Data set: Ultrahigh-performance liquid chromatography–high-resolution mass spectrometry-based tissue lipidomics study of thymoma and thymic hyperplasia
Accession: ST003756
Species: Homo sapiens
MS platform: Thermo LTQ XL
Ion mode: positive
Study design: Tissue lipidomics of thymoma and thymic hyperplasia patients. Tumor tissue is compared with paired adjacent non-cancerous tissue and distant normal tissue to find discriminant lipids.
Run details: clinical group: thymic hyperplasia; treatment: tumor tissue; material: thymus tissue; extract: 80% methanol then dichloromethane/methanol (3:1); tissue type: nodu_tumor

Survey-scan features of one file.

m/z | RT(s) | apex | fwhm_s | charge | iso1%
600.518 | 457 | 5.8e3 | 11 | 1 | 42
724.472 | 457 | 5.7e3 | 11 | - | -
275.278 | 457 | 5.0e3 | 33 | - | -
229.199 | 457 | 4.8e3 | 22 | - | -
522.523 | 458 | 2.2e4 | 8 | 1 | 32
724.557 | 458 | 1.5e4 | 11 | 1 | 39
429.462 | 458 | 6.6e3 | 11 | - | -
174.055 | 458 | 5.8e3 | 42 | - | -
181.134 | 458 | 5.0e3 | 15 | - | -
111.055 | 458 | 4.6e3 | 8 | - | -
189.102 | 459 | 5.8e4 | 86 | - | -
429.367 | 459 | 7.0e3 | 11 | - | -
746.508 | 460 | 2.1e4 | 11 | 1 | 39
743.540 | 460 | 1.8e4 | 12 | - | -
573.491 | 460 | 8.6e3 | 10 | - | -
424.300 | 460 | 6.8e3 | 39 | - | -
385.340 | 460 | 6.6e3 | 27 | - | -
198.159 | 461 | 1.6e4 | 9 | - | -
800.114 | 461 | 6.4e3 | 13 | - | -
836.628 | 461 | 5.9e3 | 7 | - | -
391.291 | 461 | 5.6e3 | 5 | - | -
618.417 | 461 | 4.8e3 | 14 | - | -
339.332 | 461 | 4.8e3 | 10 | - | -
139.058 | 461 | 4.7e3 | 39 | - | -
572.441 | 462 | 1.6e4 | 22 | - | -
674.511 | 462 | 1.3e4 | 7 | - | -
706.514 | 462 | 8.0e3 | 8 | - | -
768.542 | 462 | 5.7e3 | 8 | - | -
808.477 | 462 | 4.8e3 | 10 | - | -
742.542 | 463 | 4.2e4 | 18 | - | -
820.619 | 463 | 1.9e4 | 15 | - | -
719.628 | 463 | 7.6e3 | 26 | - | -
427.388 | 463 | 7.3e3 | 42 | - | -
724.572 | 463 | 7.1e3 | 12 | - | -
352.321 | 463 | 5.7e3 | 10 | - | -
791.674 | 463 | 5.5e3 | 20 | - | -
784.622 | 463 | 4.5e3 | 17 | - | -
339.337 | 463 | 4.4e3 | 12 | - | -
200.032 | 464 | 1.0e4 | 9 | - | -
384.329 | 464 | 9.1e3 | 9 | - | -
124.039 | 464 | 5.0e3 | 66 | - | -
798.599 | 465 | 1.4e4 | 18 | - | -
768.556 | 465 | 1.2e4 | 20 | - | -
384.370 | 465 | 1.1e4 | 10 | - | -
384.327 | 465 | 8.0e3 | 10 | - | -
724.590 | 465 | 5.2e3 | 12 | - | -
430.416 | 465 | 5.0e3 | 24 | - | -
832.582 | 465 | 4.8e3 | 13 | - | -
848.557 | 465 | 4.6e3 | 15 | - | -
384.336 | 466 | 2.1e4 | 42 | - | -
906.605 | 466 | 1.8e4 | 10 | - | -
385.359 | 466 | 5.1e3 | 9 | - | -
1000.798 | 468 | 1.3e4 | 7 | - | -
772.523 | 468 | 9.8e3 | 11 | 1 | 69
750.525 | 468 | 9.2e3 | 9 | - | -
239.147 | 468 | 6.4e3 | 79 | - | -
685.434 | 469 | 3.3e4 | 11 | 1 | 45
764.573 | 469 | 1.7e4 | 8 | 1 | 56
603.437 | 469 | 1.1e4 | 12 | - | -
907.610 | 469 | 9.8e3 | 12 | - | -
851.547 | 469 | 8.3e3 | 14 | 1 | 71
444.398 | 469 | 8.0e3 | 34 | - | -
821.622 | 469 | 7.4e3 | 19 | - | -
754.537 | 469 | 6.4e3 | 10 | 1 | 41
966.312 | 469 | 5.5e3 | 6 | - | -
701.409 | 470 | 2.7e4 | 11 | 1 | 41
384.337 | 470 | 1.8e4 | 15 | 1 | 38
198.160 | 470 | 1.6e4 | 8 | - | -
1000.785 | 470 | 1.4e4 | 11 | 1 | 71
583.512 | 470 | 1.1e4 | 12 | - | -
744.632 | 470 | 5.5e3 | 5 | - | -
1046.792 | 470 | 4.9e4 | 12 | 1 | 78
837.618 | 470 | 1.7e4 | 16 | - | -
736.542 | 470 | 1.4e4 | 10 | 1 | 54
587.464 | 470 | 9.3e3 | 13 | 1 | 54
744.564 | 470 | 8.1e3 | 12 | - | -
731.490 | 470 | 7.4e3 | 13 | 1 | 49
722.499 | 470 | 7.0e3 | 11 | - | -
722.525 | 470 | 6.0e3 | 12 | - | -
168.123 | 470 | 5.9e3 | 44 | - | -
429.419 | 470 | 4.8e3 | 10 | - | -
664.456 | 471 | 3.6e4 | 11 | 1 | 16
104.106 | 471 | 1.5e4 | 22 | - | -
1068.774 | 471 | 1.5e4 | 12 | 1 | 69
102.129 | 471 | 1.3e4 | 6 | - | -
747.599 | 471 | 1.1e4 | 14 | - | -
744.618 | 471 | 9.5e3 | 12 | - | -
744.555 | 471 | 9.0e3 | 7 | - | -
680.450 | 471 | 6.6e3 | 7 | - | -
172.064 | 471 | 6.1e3 | 7 | - | -
694.494 | 471 | 6.1e3 | 12 | 1 | 46
607.372 | 471 | 6.0e3 | 12 | 1 | 60
158.081 | 471 | 5.6e3 | 12 | - | -
613.187 | 471 | 5.6e3 | 18 | - | -
172.152 | 471 | 5.5e3 | 35 | - | -
385.363 | 471 | 4.8e3 | 9 | - | -
582.508 | 472 | 3.1e4 | 12 | - | -
125.071 | 472 | 8.4e3 | 18 | - | -
770.570 | 472 | 4.7e3 | 12 | - | -
658.539 | 473 | 6.9e3 | 12 | - | -
305.303 | 473 | 5.8e3 | 20 | - | -
711.520 | 473 | 5.7e3 | 13 | - | -
836.616 | 474 | 3.2e4 | 16 | - | -
742.543 | 474 | 1.5e4 | 11 | - | -
200.026 | 474 | 1.0e4 | 10 | - | -
213.005 | 474 | 5.3e3 | 47 | - | -
771.590 | 474 | 5.0e3 | 12 | - | -
434.323 | 475 | 8.3e3 | 62 | - | -
452.383 | 475 | 7.1e3 | 29 | - | -
966.339 | 475 | 5.2e3 | 12 | - | -
186.149 | 476 | 5.9e3 | 31 | - | -
413.266 | 476 | 5.8e3 | 57 | - | -
176.107 | 476 | 4.7e3 | 7 | - | -
209.154 | 477 | 5.8e3 | 26 | - | -
116.081 | 478 | 9.0e3 | 14 | - | -
384.373 | 478 | 7.0e3 | 30 | - | -
195.123 | 478 | 6.5e3 | 13 | - | -
551.304 | 478 | 6.0e3 | 13 | - | -
359.371 | 478 | 5.1e3 | 38 | - | -
776.557 | 479 | 2.5e4 | 17 | 1 | 57
613.479 | 480 | 1.5e4 | 11 | 1 | 38
838.557 | 480 | 1.4e4 | 17 | 1 | 58
119.089 | 480 | 4.8e3 | 13 | - | -
773.608 | 481 | 7.5e3 | 17 | - | -
745.616 | 481 | 7.3e3 | 6 | - | -
906.608 | 481 | 6.5e3 | 14 | - | -
838.621 | 481 | 5.7e3 | 17 | - | -
236.113 | 481 | 5.3e3 | 79 | - | -
629.453 | 482 | 1.3e4 | 15 | 1 | 39
200.031 | 482 | 8.0e3 | 6 | - | -
384.326 | 482 | 7.4e3 | 34 | - | -
100.112 | 482 | 6.5e3 | 38 | - | -
636.555 | 482 | 5.5e3 | 12 | - | -
815.561 | 483 | 3.9e4 | 17 | 1 | 29
520.508 | 483 | 3.9e4 | 9 | 1 | 30
583.576 | 483 | 2.6e4 | 10 | 1 | 25
921.857 | 483 | 2.3e4 | 9 | 1 | 65
384.337 | 483 | 2.0e4 | 21 | 1 | 36
584.578 | 483 | 1.0e4 | 10 | - | -
700.499 | 483 | 9.0e3 | 10 | - | -
768.557 | 483 | 6.9e3 | 10 | - | -
1076.030 | 483 | 6.2e3 | 7 | - | -
385.359 | 483 | 6.0e3 | 17 | - | -
485.467 | 483 | 6.0e3 | 56 | - | -
1098.011 | 484 | 1.8e4 | 9 | 1 | 76
700.552 | 484 | 1.1e4 | 4 | - | -
743.596 | 484 | 9.7e3 | 7 | - | -
384.330 | 484 | 8.4e3 | 9 | - | -
1150.988 | 484 | 7.4e3 | 10 | 1 | 77
1077.032 | 484 | 7.0e3 | 7 | - | -
943.840 | 485 | 3.2e4 | 10 | 1 | 55
576.474 | 485 | 1.8e4 | 10 | - | -
703.537 | 485 | 1.0e4 | 12 | - | -
862.630 | 485 | 6.3e3 | 10 | - | -
368.425 | 485 | 5.0e3 | 87 | - | -
752.559 | 486 | 1.7e4 | 9 | 1 | 32
198.159 | 486 | 1.5e4 | 9 | - | -
722.648 | 486 | 1.0e4 | 53 | - | -
774.589 | 486 | 5.1e3 | 9 | - | -
429.420 | 486 | 4.9e3 | 9 | - | -
704.557 | 486 | 4.6e3 | 11 | - | -
161.107 | 486 | 4.4e3 | 11 | - | -
722.509 | 487 | 1.3e4 | 12 | 1 | 39
734.674 | 487 | 1.0e4 | 8 | - | -
521.509 | 487 | 9.1e3 | 11 | - | -
734.388 | 487 | 5.0e3 | 9 | - | -
146.117 | 487 | 4.5e3 | 14 | - | -
770.587 | 488 | 1.0e4 | 17 | - | -
700.559 | 488 | 8.4e3 | 9 | - | -
577.478 | 488 | 6.5e3 | 11 | - | -
735.601 | 489 | 3.1e4 | 13 | - | -
198.157 | 489 | 1.7e4 | 21 | - | -
183.645 | 489 | 1.6e4 | 14 | - | -
756.589 | 489 | 1.2e4 | 13 | - | -
780.587 | 489 | 1.2e4 | 15 | 1 | 74
799.603 | 489 | 1.2e4 | 17 | - | -
429.495 | 489 | 1.0e4 | 12 | - | -
742.593 | 489 | 1.0e4 | 10 | - | -
731.586 | 489 | 9.6e3 | 8 | - | -
700.508 | 489 | 9.2e3 | 14 | - | -
1117.908 | 489 | 8.0e3 | 9 | 1 | 70
966.357 | 489 | 7.8e3 | 12 | - | -
731.577 | 489 | 7.7e3 | 10 | - | -
241.592 | 489 | 5.4e3 | 12 | - | -
144.065 | 489 | 4.9e3 | 10 | - | -
404.313 | 489 | 4.4e3 | 6 | - | -
772.523 | 490 | 2.3e4 | 15 | 1 | 45
386.761 | 490 | 9.0e3 | 11 | 2 | 42
183.896 | 490 | 6.5e3 | 14 | - | -
734.853 | 490 | 5.9e3 | 7 | - | -
338.325 | 490 | 5.5e3 | 5 | - | -
735.493 | 490 | 4.7e3 | 6 | - | -
802.543 | 490 | 4.6e3 | 9 | - | -
111.055 | 490 | 4.5e3 | 12 | - | -
734.611 | 490 | 4.1e4 | 7 | 1 | 46
734.511 | 490 | 2.5e4 | 12 | 1 | 51
734.619 | 490 | 2.4e4 | 13 | 1 | 47
734.491 | 490 | 1.1e4 | 10 | 1 | 73
818.520 | 490 | 9.8e3 | 12 | 1 | 46
734.723 | 490 | 5.9e3 | 8 | - | -
